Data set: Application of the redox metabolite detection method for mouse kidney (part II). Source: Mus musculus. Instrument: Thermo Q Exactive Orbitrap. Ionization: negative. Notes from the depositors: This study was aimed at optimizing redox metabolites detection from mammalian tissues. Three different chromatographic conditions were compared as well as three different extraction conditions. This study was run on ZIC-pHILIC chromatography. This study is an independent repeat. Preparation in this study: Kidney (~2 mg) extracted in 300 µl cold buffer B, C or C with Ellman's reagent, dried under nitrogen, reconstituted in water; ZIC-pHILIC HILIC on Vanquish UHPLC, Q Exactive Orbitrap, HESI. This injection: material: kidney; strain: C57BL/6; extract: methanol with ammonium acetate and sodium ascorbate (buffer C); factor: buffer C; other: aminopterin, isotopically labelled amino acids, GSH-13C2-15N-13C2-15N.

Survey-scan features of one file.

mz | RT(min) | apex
277.217 | 0.13 | 2.0e5
114.936 | 0.25 | 1.6e5
76.970 | 0.45 | 5.4e5
166.054 | 0.50 | 4.8e5
86.000 | 0.50 | 1.2e5
76.970 | 0.63 | 5.3e5
96.977 | 0.75 | 3.0e5
138.020 | 0.75 | 1.1e5
135.971 | 0.80 | 7.0e5
166.054 | 0.83 | 4.5e5
76.970 | 0.88 | 5.3e5
220.936 | 0.90 | 7.6e4
111.009 | 1.00 | 8.0e4
96.977 | 1.13 | 2.8e5
166.054 | 1.18 | 5.2e5
91.022 | 1.20 | 5.5e5
96.977 | 1.33 | 2.9e5
91.022 | 1.35 | 5.9e5
96.977 | 1.45 | 3.0e5
232.925 | 1.45 | 8.8e4
220.936 | 1.45 | 7.9e4
107.934 | 1.48 | 1.0e5
232.925 | 1.55 | 8.4e4
96.977 | 1.63 | 2.4e5
105.936 | 1.63 | 2.1e5
146.966 | 1.63 | 1.8e5
114.936 | 1.63 | 1.6e5
135.971 | 1.65 | 6.7e5
592.364 | 1.72 | 8.2e4
89.024 | 1.73 | 2.8e5
840.495 | 1.73 | 1.4e5
158.127 | 1.73 | 1.2e5
450.257 | 1.73 | 8.2e4
221.155 | 1.73 | 8.2e4
475.265 | 1.75 | 2.7e5
474.257 | 1.75 | 2.6e5
776.503 | 1.75 | 7.5e5
841.508 | 1.75 | 6.5e5
390.746 | 1.75 | 6.3e5
881.524 | 1.75 | 6.2e5
857.524 | 1.75 | 6.1e5
909.553 | 1.75 | 5.9e5
808.516 | 1.75 | 5.7e5
771.522 | 1.75 | 5.4e5
793.507 | 1.75 | 5.0e5
769.507 | 1.75 | 4.8e5
883.537 | 1.75 | 3.9e5
485.249 | 1.75 | 2.8e5
402.746 | 1.75 | 2.6e5
585.436 | 1.75 | 2.6e5
832.516 | 1.75 | 2.4e5
474.313 | 1.75 | 2.2e5
486.256 | 1.75 | 2.1e5
795.519 | 1.75 | 2.1e5
859.538 | 1.75 | 1.9e5
796.520 | 1.75 | 1.9e5
791.490 | 1.75 | 1.5e5
96.170 | 1.75 | 1.4e5
332.174 | 1.75 | 1.2e5
96.168 | 1.75 | 1.2e5
463.289 | 1.75 | 9.5e4
96.282 | 1.75 | 8.2e4
395.248 | 1.75 | 7.3e4
473.310 | 1.77 | 4.2e5
627.502 | 1.77 | 3.9e5
416.761 | 1.77 | 3.8e5
489.278 | 1.77 | 1.8e5
95.980 | 1.78 | 5.3e5
421.227 | 1.78 | 4.0e5
786.536 | 1.78 | 3.2e5
758.503 | 1.78 | 2.3e5
403.753 | 1.78 | 1.7e5
457.279 | 1.78 | 1.6e5
473.249 | 1.78 | 1.4e5
83.060 | 1.78 | 1.4e5
411.242 | 1.78 | 1.2e5
90.062 | 1.78 | 1.2e5
322.214 | 1.78 | 1.1e5
390.268 | 1.78 | 8.8e4
367.231 | 1.78 | 7.1e4
746.514 | 1.80 | 7.0e5
858.527 | 1.80 | 3.6e5
307.195 | 1.80 | 3.2e5
381.232 | 1.80 | 3.2e5
337.205 | 1.80 | 2.8e5
365.343 | 1.80 | 2.8e5
790.544 | 1.80 | 2.6e5
406.265 | 1.80 | 2.2e5
388.253 | 1.80 | 2.2e5
367.359 | 1.80 | 1.8e5
485.279 | 1.80 | 1.8e5
335.296 | 1.80 | 1.7e5
486.758 | 1.80 | 1.6e5
432.221 | 1.80 | 1.2e5
629.514 | 1.80 | 1.1e5
434.238 | 1.80 | 1.1e5
461.301 | 1.80 | 9.8e4
362.237 | 1.82 | 3.1e5
353.201 | 1.82 | 7.3e5
788.527 | 1.82 | 5.9e5
321.211 | 1.82 | 5.9e5
850.566 | 1.82 | 5.7e5
772.531 | 1.82 | 5.1e5
840.545 | 1.82 | 4.7e5
890.560 | 1.82 | 3.6e5
357.280 | 1.82 | 2.8e5
432.279 | 1.82 | 2.3e5
441.253 | 1.82 | 2.1e5
323.190 | 1.82 | 2.0e5
386.238 | 1.82 | 1.8e5
351.221 | 1.82 | 1.8e5
336.327 | 1.82 | 1.7e5
310.177 | 1.82 | 1.7e5
699.499 | 1.82 | 1.6e5
300.262 | 1.82 | 1.3e5
279.163 | 1.84 | 6.4e5
555.274 | 1.84 | 5.8e5
283.243 | 1.84 | 1.7e5
327.291 | 1.84 | 1.2e5
824.548 | 1.85 | 6.6e5
397.227 | 1.85 | 5.6e5
255.244 | 1.85 | 5.5e5
295.264 | 1.85 | 5.3e5
268.236 | 1.85 | 5.2e5
536.504 | 1.85 | 4.8e5
879.601 | 1.85 | 4.2e5
130.931 | 1.85 | 4.0e5
876.582 | 1.85 | 3.1e5
483.273 | 1.85 | 2.6e5
509.288 | 1.85 | 2.3e5
816.544 | 1.85 | 2.2e5
267.143 | 1.87 | 7.3e5
319.192 | 1.87 | 7.1e5
239.060 | 1.87 | 6.3e5
96.977 | 1.87 | 3.7e5
298.156 | 1.87 | 3.6e5
297.280 | 1.87 | 3.5e5
248.582 | 1.87 | 3.0e5
355.264 | 1.87 | 2.9e5
367.217 | 1.87 | 2.8e5
556.277 | 1.87 | 2.5e5
391.248 | 1.87 | 2.3e5
267.151 | 1.87 | 2.2e5
425.258 | 1.87 | 2.1e5
319.228 | 1.87 | 2.1e5
325.218 | 1.87 | 2.1e5
313.078 | 1.89 | 2.9e5
507.272 | 1.89 | 2.4e5
295.228 | 1.90 | 7.2e5
878.596 | 1.90 | 6.0e5
248.080 | 1.90 | 5.3e5
792.544 | 1.90 | 4.7e5
285.222 | 1.90 | 4.6e5
343.228 | 1.90 | 2.7e5
343.251 | 1.90 | 2.0e5
341.212 | 1.90 | 1.9e5
359.223 | 1.92 | 2.5e5
270.213 | 1.92 | 1.2e5
275.202 | 1.92 | 6.0e5
894.591 | 1.92 | 5.9e5
845.579 | 1.92 | 5.7e5
765.532 | 1.92 | 4.3e5
763.516 | 1.92 | 4.1e5
722.516 | 1.92 | 3.7e5
249.186 | 1.92 | 3.4e5
239.202 | 1.92 | 2.8e5
251.129 | 1.92 | 2.7e5
317.212 | 1.92 | 2.1e5
344.153 | 1.92 | 2.0e5
473.682 | 1.92 | 1.9e5
337.311 | 1.92 | 1.8e5
320.195 | 1.92 | 1.7e5
272.231 | 1.92 | 1.6e5
461.681 | 1.92 | 1.5e5
293.212 | 1.94 | 5.6e5
357.207 | 1.94 | 1.6e5
644.295 | 1.95 | 4.1e5
765.573 | 1.95 | 4.1e5
840.545 | 1.95 | 3.1e5
279.247 | 1.95 | 2.7e5
315.290 | 1.95 | 2.3e5
333.207 | 1.95 | 2.3e5
294.207 | 1.95 | 2.2e5
373.203 | 1.95 | 2.2e5
265.217 | 1.95 | 2.1e5
346.170 | 1.95 | 1.9e5
296.231 | 1.95 | 1.8e5
361.239 | 1.95 | 1.8e5
323.259 | 1.95 | 1.5e5
462.255 | 1.95 | 1.4e5
197.155 | 1.97 | 6.3e5
244.138 | 1.97 | 6.1e5
846.592 | 1.97 | 5.6e5
269.212 | 1.97 | 4.7e5
241.181 | 1.97 | 3.5e5
196.984 | 1.97 | 2.9e5
213.186 | 1.97 | 2.8e5
305.140 | 1.97 | 2.6e5
300.994 | 1.97 | 2.3e5
375.218 | 1.97 | 2.2e5
